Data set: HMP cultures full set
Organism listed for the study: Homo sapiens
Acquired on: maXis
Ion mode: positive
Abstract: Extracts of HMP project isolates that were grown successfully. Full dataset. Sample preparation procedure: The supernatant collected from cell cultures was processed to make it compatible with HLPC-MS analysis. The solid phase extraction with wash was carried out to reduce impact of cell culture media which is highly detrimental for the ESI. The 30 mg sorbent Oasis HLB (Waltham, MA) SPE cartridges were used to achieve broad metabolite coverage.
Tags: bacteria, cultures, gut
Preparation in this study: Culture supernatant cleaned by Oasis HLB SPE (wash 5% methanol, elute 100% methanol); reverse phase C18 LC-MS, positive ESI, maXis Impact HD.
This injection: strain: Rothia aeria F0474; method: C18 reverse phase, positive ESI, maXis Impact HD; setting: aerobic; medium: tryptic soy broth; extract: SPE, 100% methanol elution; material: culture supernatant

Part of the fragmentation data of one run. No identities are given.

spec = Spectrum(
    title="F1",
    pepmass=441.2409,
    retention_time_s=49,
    mz_array=[326.175, 244.131, 227.104, 441.241, 169.133, 197.129, 245.117, 116.067, 230.116, 147.075, 327.177, 86.090, 173.129, 130.047, 228.109, 344.188, 84.038, 170.136],
    intensity_array=[999, 971, 755, 683, 666, 429, 304, 280, 193, 151, 105, 91, 77, 76, 67, 66, 65, 61]
)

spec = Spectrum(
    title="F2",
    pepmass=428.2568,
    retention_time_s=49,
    mz_array=[244.131, 188.071, 147.074, 245.134, 205.098, 157.132, 86.090, 130.046, 146.058, 118.061, 227.107],
    intensity_array=[999, 193, 109, 82, 73, 63, 57, 51, 47, 25, 23]
)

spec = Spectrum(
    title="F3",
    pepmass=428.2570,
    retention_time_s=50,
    mz_array=[244.131, 188.070, 147.074, 146.058, 130.046, 86.090, 245.135, 205.097, 157.133, 118.062, 185.130, 227.105, 428.258, 143.070],
    intensity_array=[999, 214, 176, 100, 93, 80, 75, 66, 59, 33, 29, 25, 25, 23]
)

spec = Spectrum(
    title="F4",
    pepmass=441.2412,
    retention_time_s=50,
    mz_array=[326.176, 244.131, 227.104, 441.242, 169.133, 197.129, 245.116, 116.067, 147.074, 230.115, 327.180, 86.090, 173.127, 130.047, 229.118, 170.135, 228.107, 198.130],
    intensity_array=[999, 881, 686, 651, 609, 401, 290, 262, 125, 115, 109, 81, 73, 69, 64, 58, 50, 47]
)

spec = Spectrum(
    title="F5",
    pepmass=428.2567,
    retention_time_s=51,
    mz_array=[244.131, 147.074, 188.070, 245.135, 146.058, 130.046, 157.132, 86.090, 227.103, 118.062, 205.097, 185.128, 144.078],
    intensity_array=[999, 125, 114, 74, 62, 61, 55, 54, 34, 31, 31, 28, 24]
)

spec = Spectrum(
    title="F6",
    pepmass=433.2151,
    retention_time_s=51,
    mz_array=[188.071, 205.098, 146.058, 118.061, 189.073, 144.078, 159.090, 143.070, 206.101, 132.078, 147.062, 170.058, 142.063],
    intensity_array=[999, 516, 288, 122, 120, 97, 78, 60, 54, 46, 30, 29, 27]
)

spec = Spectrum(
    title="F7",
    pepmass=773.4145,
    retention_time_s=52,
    mz_array=[545.301, 215.140, 230.115, 546.304, 331.166, 316.190, 527.290, 119.078, 216.144, 332.167, 547.305, 213.087, 195.076, 528.293, 202.119, 317.194, 231.118, 199.108],
    intensity_array=[999, 540, 316, 288, 227, 183, 131, 87, 68, 45, 44, 42, 42, 42, 40, 32, 29, 28]
)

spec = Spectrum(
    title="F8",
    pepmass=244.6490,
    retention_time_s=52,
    mz_array=[217.136, 84.075, 120.076, 147.111, 129.099, 147.073, 86.090, 130.084, 226.154, 201.105, 229.117, 101.101, 218.145, 144.079, 84.040, 85.078, 158.058, 85.059],
    intensity_array=[999, 647, 525, 454, 365, 365, 338, 294, 275, 199, 154, 144, 139, 122, 115, 113, 113, 105]
)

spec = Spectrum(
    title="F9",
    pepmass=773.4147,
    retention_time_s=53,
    mz_array=[545.301, 215.140, 546.304, 331.165, 230.115, 316.190, 527.291, 119.077, 547.307, 216.143, 528.290, 195.076, 213.088],
    intensity_array=[999, 357, 253, 167, 162, 138, 108, 49, 45, 38, 31, 26, 21]
)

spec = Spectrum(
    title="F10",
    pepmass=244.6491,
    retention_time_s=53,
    mz_array=[84.074, 120.077, 217.134, 147.110, 158.057, 218.134, 129.098, 229.121, 130.061, 130.084, 226.155, 115.082, 147.076, 201.102, 84.039, 103.050, 144.092, 121.079],
    intensity_array=[999, 927, 702, 472, 312, 233, 227, 224, 184, 177, 137, 134, 124, 121, 119, 119, 112, 110]
)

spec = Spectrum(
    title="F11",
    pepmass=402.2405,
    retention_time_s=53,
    mz_array=[133.058, 171.112, 232.131, 270.183, 86.091, 402.239, 289.155, 129.099, 385.213, 225.163, 400.242, 215.103, 242.187, 87.050, 233.136, 157.096, 143.115, 229.120],
    intensity_array=[999, 584, 579, 558, 526, 460, 306, 272, 167, 130, 106, 98, 88, 80, 76, 67, 64, 62]
)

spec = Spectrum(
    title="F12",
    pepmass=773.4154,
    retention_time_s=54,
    mz_array=[545.301, 215.140, 230.115, 546.304, 331.167, 316.191, 527.289, 119.078, 195.077, 216.143, 547.306, 202.120, 213.087, 332.166, 231.117, 317.195, 528.292, 199.108],
    intensity_array=[999, 521, 318, 262, 229, 184, 156, 119, 65, 57, 54, 48, 45, 39, 37, 37, 35, 26]
)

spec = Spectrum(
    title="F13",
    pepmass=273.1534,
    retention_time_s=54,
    mz_array=[230.115, 119.078, 84.039, 118.082, 215.140, 169.133, 159.089, 231.116, 140.065, 266.119, 174.113, 184.107, 195.076, 101.067, 186.089, 202.119, 155.081, 116.069],
    intensity_array=[999, 449, 418, 308, 255, 207, 175, 174, 166, 159, 150, 145, 145, 143, 122, 122, 120, 114]
)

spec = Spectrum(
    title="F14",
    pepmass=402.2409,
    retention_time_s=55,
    mz_array=[133.058, 232.131, 270.185, 171.112, 402.241, 289.154, 86.091, 385.215, 225.161, 129.099, 242.188, 157.094, 215.104, 271.187, 143.115, 233.134, 87.049, 290.157],
    intensity_array=[999, 782, 716, 661, 653, 452, 397, 170, 166, 165, 147, 136, 107, 91, 63, 56, 53, 50]
)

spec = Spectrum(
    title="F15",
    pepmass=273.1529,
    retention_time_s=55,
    mz_array=[230.114, 119.078, 86.091, 118.083, 231.118, 212.110, 120.083, 202.118, 140.067, 167.081, 266.120, 186.083, 130.062, 252.106, 201.111, 178.052, 215.134, 232.119],
    intensity_array=[999, 539, 279, 251, 200, 165, 158, 158, 155, 153, 146, 123, 111, 111, 102, 100, 98, 98]
)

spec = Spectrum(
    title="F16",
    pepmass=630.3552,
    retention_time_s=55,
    mz_array=[402.240, 403.244, 133.057, 171.111, 232.129, 270.184, 129.099, 289.154, 157.097, 86.091, 404.244],
    intensity_array=[999, 231, 166, 82, 64, 60, 56, 36, 35, 35, 21]
)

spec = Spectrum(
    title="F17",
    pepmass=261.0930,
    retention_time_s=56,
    mz_array=[150.056, 167.081, 213.087, 84.038, 86.090, 104.048, 244.169, 133.029, 261.091, 157.133, 215.087, 132.101, 84.076, 130.049, 168.086, 144.079, 102.048, 122.054],
    intensity_array=[999, 828, 610, 559, 378, 222, 185, 170, 119, 114, 78, 75, 73, 62, 62, 52, 48, 47]
)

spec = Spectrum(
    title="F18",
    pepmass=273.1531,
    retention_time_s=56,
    mz_array=[230.116, 119.080, 84.038, 213.088, 140.069, 86.090, 118.080, 231.122, 273.152, 185.094, 266.118, 256.134, 216.143, 133.048, 129.062, 184.107, 252.108, 253.084],
    intensity_array=[999, 536, 480, 293, 276, 243, 166, 153, 151, 144, 138, 134, 123, 114, 112, 108, 103, 103]
)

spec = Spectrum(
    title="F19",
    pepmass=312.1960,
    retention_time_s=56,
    mz_array=[213.124, 197.130, 116.066, 169.132, 214.127, 312.198, 110.067, 198.129, 270.106, 244.131, 120.073, 86.092, 130.052, 248.096, 125.066, 244.174, 210.091, 293.130],
    intensity_array=[999, 323, 209, 207, 131, 114, 73, 50, 40, 38, 35, 35, 32, 31, 25, 25, 24, 24]
)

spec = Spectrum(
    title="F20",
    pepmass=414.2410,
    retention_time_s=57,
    mz_array=[244.131, 147.074, 245.134, 143.116, 130.046, 86.090, 227.104],
    intensity_array=[999, 131, 104, 65, 63, 55, 40]
)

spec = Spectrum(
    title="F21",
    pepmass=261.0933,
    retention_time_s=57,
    mz_array=[150.056, 84.039, 213.088, 86.090, 167.081, 130.048, 133.027, 104.048, 132.099, 244.123, 157.132, 215.090, 244.167, 102.050, 120.076, 87.093, 214.090, 152.059],
    intensity_array=[999, 786, 701, 609, 592, 283, 260, 250, 239, 184, 158, 135, 125, 104, 93, 88, 75, 62]
)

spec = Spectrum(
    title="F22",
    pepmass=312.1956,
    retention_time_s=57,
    mz_array=[213.124, 197.128, 169.133, 312.197, 214.126, 116.067, 86.094, 198.128, 110.066, 170.134, 84.077, 136.073, 229.157, 98.055, 215.139, 244.169, 272.143, 104.051],
    intensity_array=[999, 394, 216, 211, 144, 75, 44, 40, 36, 34, 33, 33, 33, 32, 30, 27, 26, 24]
)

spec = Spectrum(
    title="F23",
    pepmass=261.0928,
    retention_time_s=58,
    mz_array=[150.056, 84.038, 86.090, 167.080, 132.098, 213.087, 104.048, 133.029, 244.169, 198.114, 157.132, 244.121, 130.046, 261.095, 215.085, 214.092, 87.095, 147.111],
    intensity_array=[999, 978, 913, 631, 587, 534, 278, 270, 233, 222, 199, 196, 184, 143, 109, 108, 89, 78]
)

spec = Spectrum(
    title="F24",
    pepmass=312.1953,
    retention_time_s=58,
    mz_array=[213.124, 197.129, 169.132, 312.198, 214.126, 215.139, 116.065, 110.066, 126.052, 120.077, 129.098, 86.091, 98.054, 84.075, 251.147, 136.074, 155.073, 166.061],
    intensity_array=[999, 262, 186, 167, 124, 117, 114, 103, 93, 68, 63, 56, 52, 45, 44, 39, 38, 38]
)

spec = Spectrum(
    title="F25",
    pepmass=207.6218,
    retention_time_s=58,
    mz_array=[130.046, 84.038, 86.090, 143.118, 189.074, 115.082, 171.112, 101.066, 147.063, 85.041, 166.122, 199.108, 190.071, 144.119, 102.048, 127.083, 181.082, 120.078],
    intensity_array=[999, 745, 508, 428, 248, 187, 180, 112, 112, 90, 84, 63, 61, 54, 50, 38, 34, 33]
)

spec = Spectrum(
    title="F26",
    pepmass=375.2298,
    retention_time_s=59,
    mz_array=[86.090, 171.112, 205.118, 270.184, 199.180, 129.098, 157.096, 227.178, 262.143, 143.116, 261.150, 312.197, 225.161, 87.094, 242.188, 357.221, 84.039, 114.087],
    intensity_array=[999, 416, 407, 386, 381, 258, 244, 208, 182, 180, 127, 80, 70, 60, 58, 44, 44, 43]
)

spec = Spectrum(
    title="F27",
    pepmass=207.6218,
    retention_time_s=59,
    mz_array=[130.046, 84.038, 143.116, 86.090, 115.082, 189.074, 171.110, 101.067, 102.050, 121.087, 147.061, 147.073, 144.118, 181.098, 118.057, 183.152, 87.095, 131.061],
    intensity_array=[999, 888, 578, 539, 180, 174, 168, 96, 73, 68, 67, 57, 54, 54, 46, 42, 39, 37]
)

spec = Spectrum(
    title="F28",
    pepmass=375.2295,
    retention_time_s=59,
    mz_array=[86.090, 205.120, 171.112, 270.184, 129.099, 157.095, 199.181, 262.143, 375.229, 227.177, 225.161, 261.147, 143.115, 242.187, 217.084, 245.080, 357.217, 271.187],
    intensity_array=[999, 727, 648, 516, 417, 381, 357, 286, 247, 232, 158, 130, 123, 108, 86, 81, 74, 70]
)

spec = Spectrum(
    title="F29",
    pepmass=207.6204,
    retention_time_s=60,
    mz_array=[130.045, 84.037, 143.114, 86.091, 115.082, 147.065, 189.072, 171.111, 102.048, 101.064, 131.049, 133.081, 121.085, 162.104, 176.107, 85.034, 199.112, 187.065],
    intensity_array=[999, 764, 491, 349, 240, 118, 117, 89, 73, 66, 64, 44, 34, 33, 33, 29, 29, 28]
)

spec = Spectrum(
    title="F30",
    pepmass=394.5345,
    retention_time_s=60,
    mz_array=[110.066, 148.057, 84.038, 130.045, 376.192, 223.156, 309.182, 102.049, 178.132, 357.203, 84.074, 375.214, 251.151, 376.692, 216.123, 129.097, 86.090, 361.200],
    intensity_array=[999, 779, 652, 538, 465, 462, 391, 383, 363, 256, 249, 238, 194, 186, 172, 161, 156, 151]
)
